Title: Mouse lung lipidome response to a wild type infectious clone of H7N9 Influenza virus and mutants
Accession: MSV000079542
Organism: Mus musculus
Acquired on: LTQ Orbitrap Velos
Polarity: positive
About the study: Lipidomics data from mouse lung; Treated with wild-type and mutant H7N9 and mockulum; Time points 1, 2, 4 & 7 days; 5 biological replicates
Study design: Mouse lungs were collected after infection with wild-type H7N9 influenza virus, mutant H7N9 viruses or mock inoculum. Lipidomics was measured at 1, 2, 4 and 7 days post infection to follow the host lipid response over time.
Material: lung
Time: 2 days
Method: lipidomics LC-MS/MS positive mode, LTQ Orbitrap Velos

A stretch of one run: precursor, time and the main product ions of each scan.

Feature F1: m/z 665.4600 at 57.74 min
497.273:100 496.270:70 440.207:42 441.210:37 553.336:14 384.144:11 495.267:11 439.205:11 552.332:7 385.147:6 383.141:4 184.074:1 328.078:1 552.750:1

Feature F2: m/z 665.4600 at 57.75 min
609.442:100 608.511:21 553.406:14 552.406:5 610.114:4 607.682:2

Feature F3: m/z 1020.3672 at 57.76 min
881.036:100 939.903:95 539.449:75 835.619:75 977.954:70 654.648:63 796.920:61 907.154:57 975.941:55 934.227:54 994.167:52 387.343:51 1003.627:47 877.561:42

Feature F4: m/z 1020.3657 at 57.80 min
955.968:100 1002.025:64 813.996:59 621.161:43 857.989:43 948.855:42 418.310:42 1003.388:41 737.591:40 308.057:34 760.816:34 849.916:31 581.657:30 993.011:29

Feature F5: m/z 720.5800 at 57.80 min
184.032:100 579.584:39 184.976:27 186.047:10 480.447:5 479.378:4 478.443:2 482.462:2 481.523:1 577.588:1 551.524:1 703.602:1

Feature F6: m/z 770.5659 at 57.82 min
184.074:100 629.551:51 341.306:18 146.982:6 95.086:5 109.101:4 587.502:3 121.102:3 93.070:3 332.295:3 267.269:3 565.519:3 107.086:3 125.000:2

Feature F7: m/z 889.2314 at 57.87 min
183.996:100 871.795:40 870.708:33 829.600:26 828.618:21 843.964:14 784.627:13 825.779:13 801.717:12 184.969:10 853.965:9 703.845:9 284.067:9 800.888:8

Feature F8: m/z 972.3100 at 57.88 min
954.001:100 431.221:76 954.773:45 909.257:38 895.313:35 432.069:33 796.607:32 416.964:29 816.528:26 433.094:25 434.134:25 735.516:22 507.338:22 355.163:22

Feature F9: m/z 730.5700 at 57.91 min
589.598:100 391.297:21 392.292:21 393.300:15 712.603:14 390.268:12 365.275:10 394.305:9 366.274:8 364.277:6 339.286:5 340.300:4 338.265:4 341.290:3

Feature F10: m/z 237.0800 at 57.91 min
195.036:100 116.968:77 237.081:23 134.979:9 152.990:3

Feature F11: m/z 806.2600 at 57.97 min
237.080:100 238.080:27 239.076:27 184.074:16 311.099:7 163.061:3 313.096:3 312.099:3 223.064:2 181.071:1

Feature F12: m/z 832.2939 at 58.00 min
649.517:100 184.074:75 146.982:50 627.536:15 773.508:13 237.079:13 355.070:12 341.306:7 299.063:7 489.239:5 221.083:5 149.045:5 648.565:4 281.053:4

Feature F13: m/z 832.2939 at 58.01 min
773.556:100 649.524:16 772.730:12 755.169:10 355.028:8 814.718:4 647.653:3 774.537:3 813.671:3 183.999:3 429.129:2 691.672:2 503.133:2 709.516:1

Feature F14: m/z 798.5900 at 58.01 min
184.073:100 185.077:17 120.966:12 186.078:6 125.000:6 167.980:6 164.008:6 657.517:5 146.982:3 487.222:3 755.500:3 185.991:3 307.300:3 95.086:3

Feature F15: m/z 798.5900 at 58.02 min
657.595:100 755.516:23 183.994:18 656.640:17 655.621:8 738.507:7 739.514:5 184.981:3 658.262:3 675.535:3 780.621:2 414.291:2 756.197:1 614.647:1

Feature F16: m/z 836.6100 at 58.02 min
651.566:100 184.032:76 776.608:49 777.611:32 652.636:10 778.692:6 357.124:5 355.175:5 775.598:4 373.127:4 356.113:4 447.196:4 445.127:4 653.701:4

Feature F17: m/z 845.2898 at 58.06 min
785.633:100 786.531:90 827.676:66 802.575:53 826.797:43 704.734:41 801.544:39 184.002:39 660.695:33 703.634:27 784.492:16 761.804:14 809.500:11 185.019:9

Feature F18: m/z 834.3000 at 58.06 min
775.589:100 774.585:19 651.570:18 355.095:8 184.067:7 371.071:7 445.110:6 429.097:5 649.622:4 776.723:3 747.472:3 650.634:3 341.067:3 791.610:3

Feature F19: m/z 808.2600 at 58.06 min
237.080:100 184.073:75 239.076:66 146.982:49 238.080:45 625.516:43 603.535:19 240.077:11 749.509:8 313.096:7 311.099:6 241.072:6 185.077:4 312.100:4

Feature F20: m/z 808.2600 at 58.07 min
759.156:100 749.562:68 625.524:13 239.009:7 237.030:7 748.665:5 238.016:5 183.967:4 667.630:3 757.412:2 666.657:2 790.636:2 760.207:1 750.420:1

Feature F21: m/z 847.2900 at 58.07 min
706.696:100 787.597:79 184.044:46 788.703:45 705.694:18 829.717:16 663.672:13 662.572:13 664.682:8 828.823:6 801.841:4 830.711:4 724.409:4 548.504:3

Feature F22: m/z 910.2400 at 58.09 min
355.070:100 357.068:51 356.071:45 299.062:43 285.010:43 359.029:41 281.052:27 223.064:23 341.017:20 149.045:18 225.044:17 360.028:16 361.027:14 286.010:14

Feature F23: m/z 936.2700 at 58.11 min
445.088:100 281.010:97 371.104:78 429.078:76 355.011:67 340.935:66 917.685:66 266.952:50 875.887:37 283.171:29 518.987:27 918.803:26 311.274:25 675.408:16

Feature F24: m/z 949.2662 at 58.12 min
931.785:100 930.900:62 849.806:23 249.158:22 789.750:21 681.375:20 889.840:20 844.694:20 819.500:19 905.729:18 504.255:18 529.542:16 919.870:15 903.538:15

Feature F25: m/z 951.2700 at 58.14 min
933.862:100 891.588:76 490.075:65 874.223:59 853.567:55 373.417:52 772.447:50 687.415:49 888.299:47 712.195:44 887.698:40 886.402:40 501.367:37 655.715:37

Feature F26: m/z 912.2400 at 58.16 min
357.069:100 355.071:56 356.070:45 285.011:32 358.068:31 361.026:31 149.045:29 343.016:25 299.062:24 287.006:23 359.031:22 301.057:21 286.010:20 225.044:20

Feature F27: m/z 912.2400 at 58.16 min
447.134:100 373.133:100 357.056:78 371.121:56 446.187:47 355.080:46 448.136:45 343.054:43 281.036:43 431.133:41 374.130:41 445.124:40 283.026:39 449.115:39

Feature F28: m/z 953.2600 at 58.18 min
935.229:100 935.859:52 791.685:45 907.892:33 858.612:33 739.638:32 670.697:31 405.211:30 392.346:29 429.174:27 811.866:26 835.033:22 402.968:22 876.388:22

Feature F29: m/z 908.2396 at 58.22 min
355.070:100 359.029:39 285.010:38 299.062:29 341.018:27 281.051:24 223.063:14 149.045:12 225.043:9 429.088:8 266.999:5 371.104:4 415.041:2 324.992:2

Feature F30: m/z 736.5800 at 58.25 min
184.073:100 185.077:24 186.078:11 125.000:3 295.319:1

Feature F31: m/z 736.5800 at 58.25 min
184.008:100 184.998:30 185.981:12 294.273:2

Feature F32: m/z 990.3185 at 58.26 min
972.976:100 973.918:87 931.332:66 603.916:64 931.959:59 927.900:56 963.927:46 791.568:42 685.699:42 439.762:41 357.040:41 576.488:41 432.273:39 845.647:37

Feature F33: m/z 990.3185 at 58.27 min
972.903:100 972.018:78 945.720:77 890.816:42 927.086:42 585.669:42 930.662:42 834.410:33 916.327:32 886.075:30 802.887:28 850.242:27 820.800:26 771.152:26

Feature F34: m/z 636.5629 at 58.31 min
601.572:100 619.528:94 339.301:34 337.338:32 620.196:4 602.407:4 339.968:2

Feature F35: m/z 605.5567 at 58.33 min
605.565:100 265.177:36 267.195:12 247.175:7 531.529:6 321.250:6 587.566:4 249.149:3 549.370:2 149.062:2 135.082:2 137.041:2 151.048:2 165.074:2

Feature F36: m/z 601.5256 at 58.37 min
545.551:100 527.534:88 583.582:46 319.285:38 509.530:37 339.314:34 263.241:33 265.250:33 582.599:17 245.240:16 337.285:12 503.487:11 262.260:10 264.265:9

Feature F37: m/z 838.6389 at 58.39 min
183.968:100 653.565:61 778.575:13 779.610:8 184.823:7 756.579:6 791.602:4 820.514:3 652.615:3 761.596:2 780.646:2 651.625:2 654.660:2 777.617:1

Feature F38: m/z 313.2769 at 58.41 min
295.193:100 257.302:85 253.273:84 271.241:71 205.068:59 239.214:52 267.251:38 281.181:25 225.275:24 95.110:24 109.094:19 151.128:19 183.097:19 277.176:16

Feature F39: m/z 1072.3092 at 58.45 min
1037.212:100 355.049:43 429.152:41 1054.198:26 1055.062:23 341.024:21 281.086:20 503.185:19 266.972:11 371.117:10 577.206:10 1012.082:8 445.044:8 910.940:8

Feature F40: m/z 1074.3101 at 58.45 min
1039.401:100 1038.624:62 1055.950:33 355.090:30 429.159:21 498.405:20 1056.846:20 446.976:20 357.111:19 431.150:18 341.060:16 503.264:16 1017.474:13 773.157:12

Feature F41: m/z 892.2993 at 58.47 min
355.015:100 429.042:94 815.286:81 577.061:77 445.171:76 371.126:71 503.141:62 340.993:41 280.970:37 834.571:35 874.656:31 832.559:30 519.154:28 707.558:26

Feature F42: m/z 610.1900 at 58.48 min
355.070:100 221.085:22 285.010:16 299.062:15 281.052:12 239.095:11 149.045:11 415.037:10 400.985:8 283.264:5 418.996:5 489.057:3 266.999:3 344.977:3

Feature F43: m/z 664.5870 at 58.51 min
608.395:100 552.331:13 607.445:12 609.174:4 551.387:3 629.525:3 646.663:2 552.949:1

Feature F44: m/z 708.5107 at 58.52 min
551.330:100 607.393:65 495.267:60 663.455:16 184.074:8 439.204:3 185.077:2

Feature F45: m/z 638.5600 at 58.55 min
603.594:100 621.626:97 339.324:18 338.310:15 340.312:13 341.280:9 337.296:9 620.732:8 582.309:6 602.979:5 283.276:5 311.382:3 593.588:3 575.587:3

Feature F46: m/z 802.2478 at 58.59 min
758.556:100 759.561:96 184.001:66 678.633:20 661.602:18 660.599:17 784.642:15 418.270:14 757.686:13 783.678:13 679.654:13 677.587:12 184.982:10 743.645:8

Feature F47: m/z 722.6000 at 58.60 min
184.074:100 185.077:27 186.078:12 598.555:9 125.000:1 146.982:1

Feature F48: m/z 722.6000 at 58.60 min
184.034:100 598.594:63 185.017:31 186.018:13 581.627:3 704.584:2 599.485:2 677.667:2 663.549:2 705.478:1 679.646:1

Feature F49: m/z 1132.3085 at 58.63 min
1098.106:100 638.159:67 355.063:60 637.127:58 727.270:29 564.145:29 430.142:28 563.176:28 728.234:27 429.121:23 371.071:23 356.110:23 489.084:22 712.181:21

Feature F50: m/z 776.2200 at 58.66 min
392.301:100 237.049:96 385.268:42 733.568:36 239.001:33 238.037:32 184.041:23 732.543:23 758.590:17 373.091:15 371.082:13 355.067:11 311.083:10 206.989:9

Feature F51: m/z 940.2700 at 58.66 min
922.397:100 373.159:67 357.942:53 281.098:47 267.054:42 431.150:39 371.190:35 881.854:34 356.247:33 445.304:31 329.057:28 342.995:27 447.200:26 896.840:24

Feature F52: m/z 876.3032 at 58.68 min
371.111:100 816.617:80 817.549:75 355.157:67 815.573:56 445.126:56 858.590:55 857.724:45 429.099:42 577.434:33 690.706:27 578.426:24 519.144:23 341.068:22

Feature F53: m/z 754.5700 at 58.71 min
392.320:100 613.581:99 364.280:92 391.357:42 736.611:37 363.350:30 393.322:20 390.336:16 695.530:12 394.299:11 365.300:11 362.321:5 388.283:4 361.324:3

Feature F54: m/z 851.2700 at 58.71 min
184.074:100 185.077:6 356.074:6 668.589:6 612.959:5 685.349:5 326.154:4 418.363:4 342.720:4 557.731:4 403.653:4 426.953:4 650.321:4 126.892:4

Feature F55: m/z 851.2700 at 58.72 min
791.449:100 792.692:98 372.141:91 357.113:82 447.196:80 446.163:79 373.122:78 356.122:75 371.062:71 355.124:61 448.137:59 429.103:44 430.141:43 445.152:43

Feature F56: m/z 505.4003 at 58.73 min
487.342:100 460.261:64 282.959:40 488.382:34 417.053:34 489.059:27 447.286:21 281.029:17 282.074:15 364.258:15 343.074:14 458.836:13 469.353:13 407.209:11

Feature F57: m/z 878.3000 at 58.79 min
818.629:100 796.738:98 860.674:90 819.665:75 817.675:67 791.518:40 859.727:34 693.745:31 814.922:28 820.594:26 355.099:25 577.482:24 816.772:23 445.173:22

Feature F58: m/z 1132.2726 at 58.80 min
970.715:100 969.704:55 968.706:8 299.061:5 149.043:5 808.670:5 94.068:5 91.977:4 527.161:4 580.783:4 395.114:4 588.513:4 403.459:4 160.863:4

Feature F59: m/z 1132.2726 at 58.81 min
637.208:100 355.018:69 970.840:65 1097.097:59 429.079:53 563.094:41 489.051:27 711.119:27 280.991:25 340.951:25 801.122:21 727.180:20 415.045:20 653.177:19

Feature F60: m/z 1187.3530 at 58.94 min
1143.883:100 846.193:72 550.217:67 1169.088:60 893.827:56 1127.360:47 744.449:46 743.412:44 770.660:43 1150.969:40 504.136:38 809.636:38 1054.125:37 643.457:37

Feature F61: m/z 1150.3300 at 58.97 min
1115.180:100 431.082:13 430.191:12 357.068:12 355.067:10 356.092:9 429.083:7 1113.754:7 432.020:6 505.095:5 1099.213:5 503.144:4 341.024:4 343.017:4

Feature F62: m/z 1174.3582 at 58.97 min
355.077:100 429.087:86 430.185:63 1112.310:45 356.057:41 503.177:32 281.093:31 341.065:26 504.175:25 267.084:19 445.185:15 370.992:15 446.152:15 1111.642:12

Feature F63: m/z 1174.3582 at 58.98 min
429.047:100 355.023:84 503.123:39 340.964:30 1111.249:28 280.983:26 371.049:20 445.088:18 324.986:10 266.970:10 1110.412:9 577.130:8 651.094:6 519.190:6

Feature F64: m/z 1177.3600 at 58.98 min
431.088:100 355.021:96 429.032:93 1114.069:88 430.149:81 357.085:74 356.058:68 281.043:48 340.967:34 432.132:34 505.133:29 504.045:27 502.943:24 358.023:23

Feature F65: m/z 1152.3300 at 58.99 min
1136.243:100

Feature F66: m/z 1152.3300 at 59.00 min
1117.233:100

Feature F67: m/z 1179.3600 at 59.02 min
1116.314:100 357.042:80 431.088:80 430.147:68 429.090:49 343.083:44 355.059:42 358.148:40 432.076:40 433.015:38 356.052:37 505.174:28 445.024:23 1115.085:20

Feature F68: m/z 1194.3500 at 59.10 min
1178.255:100 1179.355:84 1177.373:51 1047.503:47 973.051:47 1133.980:45 1175.419:45 839.820:41 1135.846:39 1134.789:34 432.142:33 1096.074:32 491.449:32 342.129:31

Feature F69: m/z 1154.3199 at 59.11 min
705.184:100 1139.304:92 355.266:89 355.132:88 654.376:86 1009.131:86 531.914:81 551.335:81 337.762:79 415.768:75 834.550:73 714.757:72 151.831:70 846.328:70

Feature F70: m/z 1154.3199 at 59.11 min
1154.324:100 1119.133:3

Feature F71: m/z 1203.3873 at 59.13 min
1144.305:100 1157.592:90 747.648:89 624.350:86 781.903:78 1159.251:73 1079.752:68 1168.233:67 1146.493:52 743.690:50 1186.375:49 529.367:45 1145.246:43 835.921:43

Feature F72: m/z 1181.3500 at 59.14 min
1118.265:100 357.128:77 432.139:67 431.023:57 433.235:43 355.050:37 359.319:34 356.101:31 430.091:29 1116.341:29 434.076:26 358.209:25 505.987:23 281.905:22

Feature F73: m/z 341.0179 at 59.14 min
341.018:100 324.987:70 91.058:3 326.967:1

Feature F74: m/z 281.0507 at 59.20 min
263.234:100 245.253:24 239.116:12 235.137:10 264.306:8 223.244:8 265.081:8 253.170:7 236.096:7 139.123:6 237.298:6 169.072:6 141.151:5 203.914:5

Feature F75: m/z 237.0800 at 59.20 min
195.036:100 116.968:55 237.082:19 134.979:8 152.990:2

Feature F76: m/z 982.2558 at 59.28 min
371.110:100 355.027:71 445.077:69 340.964:57 429.107:54 281.008:41 267.026:31 519.139:23 503.219:18 963.938:10 297.068:10 250.993:9 430.022:8 324.933:8

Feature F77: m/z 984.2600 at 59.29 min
445.101:100 355.072:97 371.101:85 431.150:82 281.074:79 356.115:77 341.007:74 267.057:69 447.191:61 373.224:61 357.167:55 372.030:54 446.155:44 342.972:42

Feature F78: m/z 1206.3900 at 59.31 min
1176.433:100 1146.351:53 1147.125:50 893.134:50 841.008:43 1042.548:38 327.062:38 931.865:37 1188.206:33 833.693:32 355.079:29 1159.334:27 947.810:27 923.021:27

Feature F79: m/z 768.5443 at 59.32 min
627.587:100 709.576:80 725.582:18 628.311:4 708.764:3 184.037:3 585.578:2 563.605:2 710.582:1 341.286:1 724.944:1 645.687:1

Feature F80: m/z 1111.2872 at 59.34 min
1094.185:100 1063.033:92 1023.903:71 624.609:69 863.812:68 1052.780:67 966.730:65 835.707:62 487.970:60 1014.999:56 1028.142:56 833.824:50 851.761:47 947.782:47

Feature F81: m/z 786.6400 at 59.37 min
184.026:100 727.562:27 726.557:17 768.704:10 185.033:8 603.638:3 309.338:2 602.608:2 310.245:2 601.630:2 725.557:1 728.735:1

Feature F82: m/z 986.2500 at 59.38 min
373.063:100 447.118:94 357.075:78 355.032:73 370.993:56 431.116:55 445.222:48 282.977:46 448.110:45 449.087:38 267.938:37 372.113:36 340.955:36 446.168:35

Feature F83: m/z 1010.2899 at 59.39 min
992.199:100 429.092:53 445.135:53 281.032:49 371.188:47 355.128:42 728.774:32 803.043:30 993.031:29 870.554:27 729.594:26 784.795:25 727.557:25 951.905:23

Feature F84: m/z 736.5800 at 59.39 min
184.074:100 185.077:25 186.078:11 125.000:4 294.316:1

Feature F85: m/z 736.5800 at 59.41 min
183.972:100 184.972:29 186.014:12 736.577:6 612.635:3 294.280:2 718.637:2 590.598:1 691.616:1 498.385:1 673.715:1 497.423:1

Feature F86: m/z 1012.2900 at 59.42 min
956.656:100 993.935:20 955.552:19 994.767:16 900.623:11 371.121:11 281.085:8 373.091:7 995.784:6 785.703:6 355.188:5 952.679:5 267.035:5 549.214:5

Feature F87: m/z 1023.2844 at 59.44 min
1006.851:100 1006.075:82 784.692:79 966.159:28 810.751:27 827.525:23 935.905:23 840.792:22 439.301:19 943.068:19 681.491:19 979.552:18 281.135:18 862.487:16

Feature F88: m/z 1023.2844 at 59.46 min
963.573:100 861.811:84 1005.378:73 860.847:64 1006.081:56 755.927:52 967.721:51 905.885:45 938.657:44 766.645:43 833.793:43 965.872:42 531.464:41 767.469:39

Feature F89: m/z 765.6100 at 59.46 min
184.073:100 185.077:32 186.078:25 187.081:4 125.000:4

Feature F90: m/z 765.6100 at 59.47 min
183.991:100 184.999:33 185.984:26 624.503:8 765.599:5 722.548:3 186.959:2 747.564:2 623.641:1 527.429:1 526.421:1 525.452:1 706.647:1 641.583:1

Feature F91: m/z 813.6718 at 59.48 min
184.019:100 629.640:84 185.041:23 796.799:14 771.594:10 186.107:8 673.595:8 755.772:7 756.667:6 754.621:6 795.812:6 630.550:4 628.652:4 627.680:3
